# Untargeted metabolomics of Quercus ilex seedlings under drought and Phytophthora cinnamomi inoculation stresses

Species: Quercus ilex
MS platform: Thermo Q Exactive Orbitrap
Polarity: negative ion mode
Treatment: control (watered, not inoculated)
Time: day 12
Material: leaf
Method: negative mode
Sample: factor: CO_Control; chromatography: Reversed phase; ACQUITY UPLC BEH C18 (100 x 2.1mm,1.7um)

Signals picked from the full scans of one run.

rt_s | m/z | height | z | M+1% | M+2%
339 | 507.169 | 2.0e6 | 1 | 23 | -
339 | 505.208 | 1.7e6 | 1 | 30 | -
339 | 439.182 | 6.6e6 | 1 | 21 | -
339 | 471.187 | 3.7e6 | 1 | 26 | -
339 | 541.208 | 1.2e6 | 1 | 44 | 16
339 | 491.154 | 8.6e5 | - | - | -
339 | 113.989 | 7.9e6 | - | - | -
339 | 441.198 | 4.1e6 | 1 | 21 | -
339 | 259.110 | 1.8e6 | 1 | 15 | 30
339 | 368.056 | 1.5e6 | 1 | 19 | -
339 | 179.108 | 1.3e6 | - | - | -
339 | 154.973 | 1.1e6 | - | - | -
339 | 377.160 | 9.8e5 | 1 | 25 | -
340 | 515.191 | 1.2e6 | 1 | 25 | -
340 | 337.127 | 1.2e6 | 1 | 18 | -
340 | 599.198 | 1.5e6 | 1 | 25 | -
340 | 535.218 | 5.9e6 | 1 | 31 | -
340 | 593.206 | 4.6e6 | 1 | 28 | 6
340 | 130.944 | 4.4e6 | - | - | -
340 | 523.182 | 3.2e6 | 1 | 33 | -
340 | 521.166 | 1.8e6 | 1 | 29 | -
341 | 507.208 | 2.2e6 | 1 | 29 | -
341 | 423.166 | 1.3e6 | 1 | 24 | -
341 | 453.176 | 1.1e6 | 1 | 29 | -
341 | 637.175 | 1.6e6 | 1 | 26 | 10
341 | 621.159 | 1.4e6 | 1 | 34 | -
341 | 575.214 | 1.1e6 | 1 | 32 | -
341 | 136.991 | 8.4e5 | - | - | -
341 | 130.944 | 4.3e6 | - | - | -
341 | 166.994 | 1.4e6 | - | - | -
342 | 503.211 | 4.7e6 | 1 | 23 | -
342 | 475.182 | 3.0e6 | 1 | 25 | -
342 | 451.103 | 2.1e6 | 1 | 27 | -
342 | 489.160 | 2.1e6 | 1 | 23 | -
342 | 551.177 | 1.5e6 | 1 | 26 | -
342 | 879.214 | 8.4e5 | - | - | -
342 | 567.208 | 5.5e6 | 1 | 30 | 6
342 | 375.166 | 4.4e6 | 1 | 20 | -
342 | 467.117 | 3.0e6 | 1 | 21 | -
342 | 399.129 | 1.9e6 | 1 | 21 | -
342 | 521.202 | 1.5e6 | 1 | 32 | -
342 | 443.154 | 1.1e6 | 1 | 22 | -
343 | 355.103 | 3.5e6 | 1 | 19 | -
343 | 501.161 | 9.8e5 | 1 | 23 | -
343 | 423.091 | 2.5e6 | 1 | 22 | -
343 | 477.067 | 1.9e6 | 1 | 27 | -
343 | 549.122 | 1.5e6 | 1 | 35 | -
343 | 447.093 | 1.1e6 | 1 | 26 | -
343 | 359.135 | 6.7e6 | 1 | 17 | 3
343 | 555.223 | 1.9e6 | 1 | 38 | -
343 | 509.163 | 1.6e6 | 1 | 24 | -
343 | 539.153 | 1.0e6 | 1 | 31 | -
344 | 505.207 | 7.6e6 | 1 | 30 | -
344 | 575.197 | 3.4e6 | 1 | 27 | -
344 | 619.201 | 3.1e6 | 1 | 34 | 14
344 | 603.185 | 1.6e6 | 1 | 26 | -
344 | 431.059 | 3.3e6 | 1 | 19 | -
344 | 161.045 | 3.0e6 | - | - | -
344 | 78.959 | 2.4e6 | - | - | -
344 | 317.066 | 2.2e6 | 1 | 20 | -
344 | 361.093 | 2.0e6 | 1 | 20 | -
344 | 403.161 | 1.3e6 | 1 | 20 | -
344 | 521.166 | 1.3e6 | - | - | -
344 | 927.183 | 8.5e5 | 1 | 49 | -
344 | 433.170 | 1.8e6 | 1 | 21 | -
345 | 473.166 | 9.6e5 | - | - | -
345 | 461.164 | 2.4e6 | 1 | 25 | 37
345 | 495.093 | 1.6e6 | 1 | 27 | -
345 | 619.239 | 8.7e5 | 1 | 33 | -
345 | 573.234 | 1.6e6 | 1 | 40 | -
345 | 593.208 | 1.4e6 | 1 | 27 | -
346 | 130.944 | 3.6e6 | - | - | -
346 | 577.211 | 3.0e6 | 1 | 25 | -
346 | 503.177 | 2.1e6 | 1 | 23 | -
346 | 515.044 | 1.3e6 | 1 | 28 | -
346 | 315.072 | 8.4e5 | - | - | -
346 | 393.176 | 7.6e6 | 1 | 19 | 3
346 | 499.203 | 2.5e6 | 1 | 25 | -
346 | 345.119 | 1.9e6 | 1 | 19 | -
346 | 401.049 | 1.7e6 | 1 | 23 | -
346 | 895.121 | 1.2e6 | 1 | 46 | -
346 | 561.196 | 9.7e5 | - | - | -
346 | 287.056 | 6.3e6 | 1 | 19 | -
347 | 441.197 | 3.4e6 | 1 | 22 | -
347 | 599.104 | 2.3e6 | 1 | 32 | -
347 | 569.187 | 1.2e6 | 1 | 28 | -
347 | 345.155 | 3.7e6 | - | - | -
347 | 435.093 | 2.9e6 | 1 | 23 | -
347 | 597.180 | 9.5e5 | 1 | 26 | -
347 | 557.224 | 9.2e5 | - | - | -
347 | 911.152 | 2.5e6 | 1 | 43 | 14
347 | 529.192 | 2.1e6 | 1 | 28 | -
347 | 545.185 | 1.1e6 | 1 | 27 | -
347 | 443.154 | 1.0e6 | 1 | 25 | -
347 | 565.192 | 9.2e5 | 1 | 32 | -
347 | 517.192 | 6.2e6 | 1 | 24 | 5
347 | 345.098 | 1.6e6 | 1 | 19 | -
348 | 375.166 | 8.5e6 | 1 | 17 | -
348 | 271.155 | 3.6e6 | 1 | 16 | -
348 | 539.234 | 2.8e6 | 1 | 24 | -
348 | 112.982 | 2.2e6 | - | - | -
348 | 651.248 | 1.0e6 | 1 | 31 | -
348 | 515.176 | 9.1e5 | 1 | 31 | -
348 | 927.183 | 6.7e6 | 1 | 47 | 14
348 | 581.023 | 2.2e6 | 1 | 37 | -
348 | 455.177 | 1.4e6 | 1 | 19 | -
348 | 526.083 | 1.0e6 | 1 | 26 | -
348 | 461.072 | 8.9e6 | 1 | 20 | -
348 | 377.181 | 7.0e6 | - | - | -
348 | 561.065 | 6.3e6 | 1 | 26 | 7
348 | 483.187 | 2.9e6 | 1 | 24 | -
348 | 595.039 | 1.8e6 | 1 | 37 | 10
348 | 499.065 | 1.7e6 | 1 | 19 | 31
348 | 583.047 | 1.2e6 | 1 | 28 | -
348 | 563.012 | 1.0e6 | 1 | 30 | 23
348 | 599.064 | 8.7e5 | 1 | 32 | -
349 | 765.094 | 4.0e6 | 1 | 41 | 12
349 | 298.983 | 3.8e6 | 1 | 11 | -
349 | 331.009 | 9.7e5 | - | - | -
349 | 249.080 | 1.7e6 | 1 | 12 | -
349 | 316.993 | 1.0e6 | 1 | 20 | -
349 | 378.185 | 1.4e6 | - | - | -
349 | 575.198 | 1.2e6 | 1 | 34 | -
349 | 343.139 | 8.8e5 | 1 | 15 | -
350 | 491.191 | 2.7e6 | 1 | 31 | -
350 | 481.114 | 1.5e6 | 1 | 31 | -
350 | 589.169 | 1.5e6 | 1 | 23 | -
350 | 445.169 | 1.4e6 | 1 | 22 | -
350 | 307.140 | 1.4e6 | 1 | 11 | -
350 | 521.223 | 1.2e6 | 1 | 34 | -
350 | 623.219 | 1.2e6 | 1 | 33 | -
350 | 487.255 | 8.9e5 | 1 | 25 | -
350 | 605.185 | 2.5e6 | 1 | 34 | -
351 | 435.108 | 6.2e6 | 1 | 31 | 5
351 | 549.101 | 3.3e6 | 1 | 28 | 7
351 | 501.161 | 3.3e6 | 1 | 27 | -
351 | 433.114 | 2.8e6 | 1 | 23 | -
351 | 547.107 | 1.6e6 | 1 | 25 | -
351 | 563.234 | 1.1e6 | 1 | 26 | -
351 | 78.959 | 2.3e6 | - | - | -
351 | 479.119 | 9.4e5 | - | - | -
351 | 549.122 | 7.0e6 | 1 | 24 | 5
351 | 315.087 | 1.1e6 | - | - | -
352 | 595.260 | 3.8e6 | 1 | 30 | -
352 | 459.127 | 1.2e6 | 1 | 19 | -
352 | 503.117 | 1.1e6 | 1 | 27 | -
352 | 491.083 | 9.1e5 | 1 | 26 | -
352 | 130.944 | 3.4e6 | - | - | -
352 | 589.229 | 2.8e6 | 1 | 32 | -
352 | 475.143 | 2.2e6 | 1 | 24 | -
352 | 429.138 | 1.8e6 | 1 | 18 | -
352 | 755.183 | 1.1e6 | 1 | 45 | -
352 | 651.226 | 1.1e6 | 1 | 27 | -
352 | 513.161 | 7.6e6 | 1 | 24 | -
352 | 599.104 | 2.3e6 | 1 | 32 | -
352 | 523.239 | 1.9e6 | 1 | 22 | -
352 | 621.237 | 1.8e6 | 1 | 32 | -
352 | 461.107 | 1.3e6 | - | - | -
352 | 561.086 | 1.2e6 | 1 | 30 | -
353 | 567.208 | 2.4e6 | 1 | 33 | -
353 | 601.229 | 2.3e6 | 1 | 35 | -
353 | 521.202 | 9.0e5 | 1 | 31 | -
353 | 113.989 | 8.2e6 | - | - | -
353 | 391.161 | 4.7e6 | - | - | -
353 | 597.219 | 1.1e6 | 1 | 35 | -
353 | 461.239 | 1.1e6 | 1 | 23 | -
353 | 635.196 | 9.3e5 | 1 | 38 | -
353 | 579.207 | 6.1e6 | 1 | 32 | 7
353 | 431.192 | 4.9e6 | 1 | 25 | -
353 | 499.179 | 3.7e6 | 1 | 23 | -
353 | 625.213 | 1.9e6 | 1 | 35 | -
353 | 489.162 | 1.4e6 | 1 | 23 | -
353 | 447.187 | 2.3e6 | 1 | 23 | -
353 | 331.140 | 1.8e6 | 1 | 17 | -
353 | 136.991 | 1.3e6 | - | - | -
353 | 631.240 | 1.0e6 | 1 | 54 | -
354 | 130.944 | 4.3e6 | - | - | -
354 | 515.175 | 1.1e6 | 1 | 22 | -
354 | 455.177 | 8.2e6 | 1 | 20 | 6
354 | 523.164 | 3.8e6 | 1 | 20 | -
354 | 637.211 | 9.9e5 | 1 | 30 | -
354 | 661.195 | 8.6e5 | - | - | -
354 | 413.143 | 9.2e6 | 1 | 21 | 3
354 | 443.132 | 8.1e6 | 1 | 18 | -
354 | 405.176 | 7.3e6 | 1 | 20 | 4
354 | 569.223 | 2.7e6 | 1 | 30 | -
354 | 691.317 | 2.4e6 | 1 | 33 | -
354 | 481.130 | 1.8e6 | 1 | 18 | -
354 | 465.114 | 1.7e6 | 1 | 20 | -
354 | 511.228 | 1.3e6 | - | - | -
354 | 381.132 | 1.3e6 | - | - | -
354 | 445.080 | 1.3e6 | 1 | 26 | -
354 | 713.300 | 9.0e5 | 1 | 37 | -
355 | 355.148 | 8.0e6 | 1 | 16 | 4
355 | 241.156 | 5.6e6 | 1 | 16 | -
355 | 463.218 | 2.9e6 | 1 | 28 | -
355 | 809.381 | 2.3e6 | 1 | 43 | 15
355 | 527.234 | 1.9e6 | 1 | 22 | -
355 | 130.944 | 4.9e6 | - | - | -
355 | 561.195 | 3.2e6 | 1 | 21 | -
